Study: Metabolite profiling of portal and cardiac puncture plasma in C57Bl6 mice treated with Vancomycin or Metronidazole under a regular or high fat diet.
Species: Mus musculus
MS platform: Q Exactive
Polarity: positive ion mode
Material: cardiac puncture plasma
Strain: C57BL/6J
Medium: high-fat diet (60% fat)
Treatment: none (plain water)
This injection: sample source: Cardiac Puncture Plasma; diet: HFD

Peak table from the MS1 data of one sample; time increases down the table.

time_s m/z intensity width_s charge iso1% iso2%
512 198.084 1.8e6 4 1 7 -
512 292.203 7.1e5 5 2 34 -
512 151.096 4.7e5 33 1 8 -
512 214.058 3.2e5 3 - - -
512 113.070 2.0e5 3 - - -
512 177.099 1.7e5 3 - - -
512 562.339 1.3e6 9 1 20 -
512 257.030 2.4e5 3 1 10 -
512 241.057 3.1e5 4 1 15 -
513 146.080 5.9e5 4 1 7 -
513 245.074 3.6e5 22 1 14 -
513 144.981 5.5e5 4 - - -
513 387.305 1.6e5 4 1 20 -
515 153.570 1.2e6 2 - - -
516 194.095 2.1e5 3 - - -
516 343.085 1.5e6 4 1 17 9
516 327.111 1.0e6 4 1 18 4
516 118.085 4.4e5 2 1 7 -
516 288.103 3.8e5 3 1 20 -
516 144.555 2.4e5 4 - - -
516 125.985 3.8e5 24 1 3 -
516 154.066 3.1e5 4 2 26 -
517 198.086 2.8e5 3 1 8 -
518 540.327 2.5e5 8 - - -
518 221.168 1.4e6 4 2 28 -
518 216.062 9.8e5 3 1 6 -
518 262.126 3.0e5 3 1 15 -
518 255.089 2.7e5 3 1 12 -
519 132.076 7.8e5 3 - - -
519 194.569 2.2e5 3 2 29 -
519 245.159 2.1e5 3 - - -
519 112.005 5.5e5 1 - - -
520 584.352 1.4e6 10 2 61 -
520 253.182 2.8e5 5 2 32 -
521 94.045 1.8e6 2 - - -
521 194.058 5.1e5 6 - - -
521 284.205 3.4e5 6 2 28 -
521 268.958 2.5e5 5 1 29 32
521 112.006 1.0e6 2 - - -
521 256.211 5.8e5 4 1 16 -
521 291.974 4.5e5 5 1 32 -
521 155.029 1.7e5 6 - - -
522 144.981 5.5e5 31 - - -
522 114.558 5.3e5 5 - - -
522 95.043 3.4e5 6 - - -
522 177.995 2.2e5 6 - - -
522 94.546 2.1e5 4 - - -
522 126.054 2.0e5 6 - - -
522 241.998 2.1e6 4 1 23 26
522 152.038 1.7e6 6 - - -
522 129.019 1.1e6 6 1 10 4
522 146.029 6.0e5 6 1 19 -
522 205.119 5.0e5 1 - - -
522 223.987 4.5e5 5 1 22 31
523 94.044 2.5e6 4 - - -
523 82.537 7.2e5 5 - - -
523 355.977 1.8e5 4 - - -
523 123.040 4.6e5 5 - - -
523 94.545 3.2e5 4 - - -
523 170.048 2.0e5 4 - - -
523 188.021 1.8e5 4 - - -
523 244.211 1.8e6 4 1 14 -
523 85.027 6.4e5 2 - - -
523 276.117 5.8e5 5 - - -
523 82.013 3.9e5 6 - - -
523 100.024 1.8e5 5 - - -
524 239.147 2.9e5 43 - - -
524 100.111 2.3e5 23 - - -
524 282.098 2.0e5 2 - - -
524 144.101 1.8e5 1 - - -
525 205.120 1.2e6 3 - - -
525 85.027 7.8e5 2 - - -
525 226.103 7.7e5 4 - - -
525 145.049 6.7e5 4 - - -
525 118.064 2.7e5 11 - - -
525 240.179 2.5e5 22 - - -
525 152.032 2.0e5 2 - - -
525 167.030 2.0e5 2 - - -
525 130.085 1.7e5 1 - - -
525 126.136 1.8e5 1 - - -
526 129.065 4.3e5 4 - - -
526 272.206 2.8e5 5 - - -
526 195.122 7.6e5 458 - - -
527 606.867 9.7e5 8 1 15 -
527 248.147 5.4e5 4 1 21 -
527 562.339 3.5e5 8 2 64 -
527 365.158 2.5e5 3 - - -
527 262.163 8.4e5 4 1 14 -
528 606.365 1.6e6 8 1 28 -
528 139.122 2.4e5 12 - - -
528 166.052 1.8e6 6 - - -
529 147.120 1.8e6 4 1 2 -
529 104.106 6.7e5 3 1 6 -
530 132.137 2.9e5 4 - - -
531 221.168 2.5e5 4 2 36 -
531 280.991 1.9e5 7 1 8 -
532 102.033 5.6e5 2 - - -
532 257.975 1.8e5 6 - - -
533 104.106 6.3e5 7 - - -
533 193.973 6.3e5 13 - - -
